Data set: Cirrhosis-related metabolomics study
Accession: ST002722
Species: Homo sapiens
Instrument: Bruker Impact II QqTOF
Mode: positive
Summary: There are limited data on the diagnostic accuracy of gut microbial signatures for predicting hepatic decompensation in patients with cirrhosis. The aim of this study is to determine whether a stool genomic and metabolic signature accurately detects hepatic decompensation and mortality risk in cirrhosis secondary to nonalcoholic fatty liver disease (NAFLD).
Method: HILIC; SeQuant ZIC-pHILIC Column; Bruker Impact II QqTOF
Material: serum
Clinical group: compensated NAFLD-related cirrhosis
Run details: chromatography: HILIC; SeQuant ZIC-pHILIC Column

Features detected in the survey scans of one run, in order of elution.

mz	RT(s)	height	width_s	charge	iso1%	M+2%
109.106	1848	5.5e2	9	-	-	-
137.076	1849	5.9e2	9	-	-	-
124.091	1849	5.6e2	9	-	-	-
163.138	1849	5.4e2	23	-	-	-
663.459	1852	8.2e2	7	-	-	-
119.093	1852	5.9e2	7	-	-	-
147.118	1852	5.5e2	14	-	-	-
102.133	1852	4.7e2	8	-	-	-
244.198	1852	4.4e2	5	-	-	-
211.175	1852	5.3e2	10	-	-	-
269.217	1852	5.1e2	29	-	-	-
141.119	1852	5.0e2	6	-	-	-
115.092	1852	5.0e2	14	-	-	-
325.318	1853	7.3e2	16	-	-	-
150.097	1854	1.3e3	60	-	-	-
91.058	1854	6.9e2	33	-	-	-
364.054	1855	7.4e2	15	-	-	-
340.041	1855	6.4e2	4	-	-	-
329.217	1855	6.2e2	14	-	-	-
339.350	1855	4.8e2	6	-	-	-
238.082	1856	5.3e2	5	-	-	-
664.474	1857	3.9e2	6	-	-	-
124.092	1857	6.4e2	19	-	-	-
345.213	1857	4.7e2	7	-	-	-
388.267	1860	4.6e2	6	-	-	-
561.320	1861	5.2e2	42	-	-	-
130.070	1862	5.8e2	5	-	-	-
628.385	1862	5.9e2	22	-	-	-
163.081	1863	4.8e2	5	-	-	-
229.205	1863	6.7e2	35	-	-	-
102.132	1863	6.3e2	17	-	-	-
391.289	1863	4.4e2	11	-	-	-
420.340	1864	7.2e2	32	-	-	-
682.492	1865	4.0e2	10	-	-	-
347.204	1867	7.0e2	18	-	-	-
239.155	1868	6.1e2	5	-	-	-
269.254	1868	5.3e2	9	-	-	-
345.212	1868	4.3e2	10	-	-	-
329.221	1868	4.2e2	7	-	-	-
152.088	1869	5.1e2	12	-	-	-
130.069	1870	7.6e2	14	-	-	-
311.304	1870	6.4e2	16	-	-	-
172.139	1870	5.6e2	11	-	-	-
696.940	1871	8.6e2	22	-	-	-
340.042	1872	5.7e2	15	-	-	-
168.079	1872	4.8e2	6	-	-	-
123.060	1873	7.9e2	47	-	-	-
110.065	1874	6.3e2	16	-	-	-
133.109	1875	6.0e2	11	-	-	-
329.218	1877	5.3e2	14	-	-	-
376.350	1879	6.4e2	9	-	-	-
210.094	1880	8.0e2	75	-	-	-
344.236	1880	4.6e2	12	-	-	-
124.092	1881	5.9e2	17	-	-	-
109.080	1882	1.0e3	96	-	-	-
723.952	1882	4.9e2	9	-	-	-
269.255	1884	5.2e2	18	-	-	-
475.150	1884	4.6e2	8	-	-	-
758.580	1885	6.0e2	17	-	-	-
347.206	1885	6.3e2	9	-	-	-
382.089	1885	6.2e2	19	-	-	-
102.132	1885	5.5e2	14	-	-	-
251.995	1887	6.8e2	11	-	-	-
696.933	1887	5.8e2	12	-	-	-
200.170	1889	5.6e2	8	-	-	-
211.175	1890	6.1e2	25	-	-	-
136.067	1891	7.3e2	33	-	-	-
154.066	1891	6.3e2	37	-	-	-
391.292	1891	5.3e2	11	-	-	-
344.236	1892	4.9e2	7	-	-	-
339.352	1893	7.1e2	8	-	-	-
128.087	1893	6.5e2	6	-	-	-
141.118	1893	5.5e2	15	-	-	-
283.271	1894	5.5e2	10	-	-	-
329.218	1895	8.5e2	12	-	-	-
73.068	1895	6.4e2	24	-	-	-
181.077	1895	4.9e2	8	-	-	-
147.119	1897	7.7e2	26	-	-	-
347.202	1897	7.4e2	12	-	-	-
628.385	1897	6.9e2	56	-	-	-
244.196	1897	4.7e2	12	-	-	-
311.300	1898	5.0e2	4	-	-	-
500.976	1898	4.2e2	6	-	-	-
420.336	1899	5.7e2	8	-	-	-
682.498	1899	5.0e2	12	-	-	-
152.087	1900	6.5e2	17	-	-	-
433.252	1901	9.1e2	10	-	-	-
359.326	1902	9.6e2	6	-	-	-
339.355	1902	5.7e2	4	-	-	-
255.237	1902	5.5e2	6	-	-	-
345.212	1902	5.4e2	4	-	-	-
211.174	1902	6.5e2	5	-	-	-
696.932	1902	5.6e2	8	-	-	-
144.987	1902	4.1e2	4	-	-	-
113.065	1903	7.8e2	23	-	-	-
340.042	1903	7.6e2	32	-	-	-
200.171	1904	7.8e2	15	-	-	-
251.995	1904	6.8e2	34	-	-	-
311.301	1904	6.7e2	20	-	-	-
723.950	1904	5.6e2	25	-	-	-
128.031	1904	4.7e2	4	-	-	-
561.320	1904	4.7e2	9	-	-	-
159.071	1906	6.7e2	23	-	-	-
696.940	1906	5.7e2	8	-	-	-
364.054	1906	5.1e2	25	-	-	-
102.132	1908	5.0e2	11	-	-	-
758.579	1908	5.2e2	14	-	-	-
297.286	1911	9.5e2	20	-	-	-
137.076	1912	5.7e2	10	-	-	-
152.088	1912	5.3e2	33	-	-	-
172.139	1912	5.1e2	11	-	-	-
119.093	1914	8.2e2	92	-	-	-
297.250	1914	5.0e2	12	-	-	-
339.353	1915	7.1e2	9	-	-	-
382.089	1915	6.2e2	25	-	-	-
229.204	1915	5.9e2	15	-	-	-
561.320	1915	5.0e2	8	-	-	-
391.294	1917	4.4e2	9	-	-	-
681.489	1917	1.1e3	8	-	-	-
368.071	1917	7.4e2	15	-	-	-
124.092	1918	8.6e2	69	-	-	-
153.071	1918	6.2e2	33	-	-	-
664.467	1918	7.0e2	28	-	-	-
344.235	1920	5.7e2	23	-	-	-
141.119	1920	6.5e2	28	-	-	-
163.138	1922	5.4e2	6	-	-	-
124.044	1922	6.6e2	13	-	-	-
115.091	1922	6.1e2	15	-	-	-
128.031	1925	5.4e2	13	-	-	-
664.461	1925	5.1e2	17	-	-	-
696.937	1926	7.1e2	17	-	-	-
168.080	1926	5.9e2	15	-	-	-
126.060	1927	9.4e2	19	-	-	-
339.351	1927	9.0e2	17	-	-	-
419.324	1927	6.3e2	8	-	-	-
239.155	1927	6.3e2	15	-	-	-
244.198	1927	5.7e2	11	-	-	-
123.086	1927	3.7e2	10	-	-	-
229.205	1929	8.0e2	4	-	-	-
347.204	1929	7.0e2	19	-	-	-
172.139	1929	5.6e2	11	-	-	-
426.220	1929	4.4e2	4	-	-	-
136.056	1929	4.0e2	9	-	-	-
181.077	1929	7.4e2	33	-	-	-
296.123	1930	4.8e2	8	-	-	-
136.067	1931	8.6e2	24	-	-	-
159.071	1931	6.4e2	25	-	-	-
137.076	1931	6.2e2	8	-	-	-
154.067	1933	8.2e2	46	-	-	-
123.060	1933	7.2e2	97	-	-	-
141.119	1939	8.2e2	24	-	-	-
89.064	1939	5.0e2	6	-	-	-
664.470	1939	5.8e2	10	-	-	-
628.382	1941	7.6e2	27	-	-	-
110.064	1941	5.6e2	37	-	-	-
91.058	1942	9.5e2	47	-	-	-
240.060	1942	6.9e2	40	-	-	-
758.578	1942	5.3e2	23	-	-	-
493.161	1942	5.1e2	10	-	-	-
420.339	1943	6.8e2	36	-	-	-
89.075	1943	5.2e2	10	-	-	-
205.092	1945	9.2e2	118	-	-	-
168.077	1945	5.5e2	7	-	-	-
376.350	1947	6.9e2	38	-	-	-
758.580	1947	5.2e2	29	-	-	-
416.222	1948	1.3e3	52	-	-	-
682.495	1948	5.9e2	17	-	-	-
144.987	1948	5.8e2	14	-	-	-
211.175	1948	5.5e2	25	-	-	-
102.132	1952	4.6e2	13	-	-	-
166.103	1952	4.4e2	13	-	-	-
296.124	1953	7.1e2	11	-	-	-
128.031	1953	6.0e2	18	-	-	-
388.262	1953	5.7e2	20	-	-	-
419.324	1953	7.0e2	30	-	-	-
297.284	1953	6.3e2	9	-	-	-
117.095	1953	4.1e2	12	-	-	-
382.089	1955	6.6e2	19	-	-	-
426.219	1955	4.9e2	9	-	-	-
244.196	1955	4.5e2	14	-	-	-
124.044	1955	6.0e2	14	-	-	-
89.064	1955	5.4e2	11	-	-	-
314.157	1955	4.9e2	13	-	-	-
359.323	1957	1.3e3	95	-	-	-
420.335	1957	6.0e2	11	-	-	-
329.218	1958	7.8e2	82	-	-	-
297.248	1958	5.2e2	14	-	-	-
433.250	1958	7.8e2	47	-	-	-
229.206	1960	6.4e2	41	-	-	-
163.139	1960	5.8e2	35	-	-	-
696.937	1961	6.7e2	21	-	-	-
200.170	1963	5.5e2	7	-	-	-
110.065	1964	6.3e2	9	-	-	-
251.994	1964	4.7e2	15	-	-	-
283.271	1966	5.9e2	10	-	-	-
311.302	1966	4.9e2	10	-	-	-
115.091	1968	6.9e2	45	-	-	-
663.463	1969	1.2e3	124	1	56	-
682.495	1970	5.0e2	13	-	-	-
115.076	1970	9.3e2	22	-	-	-
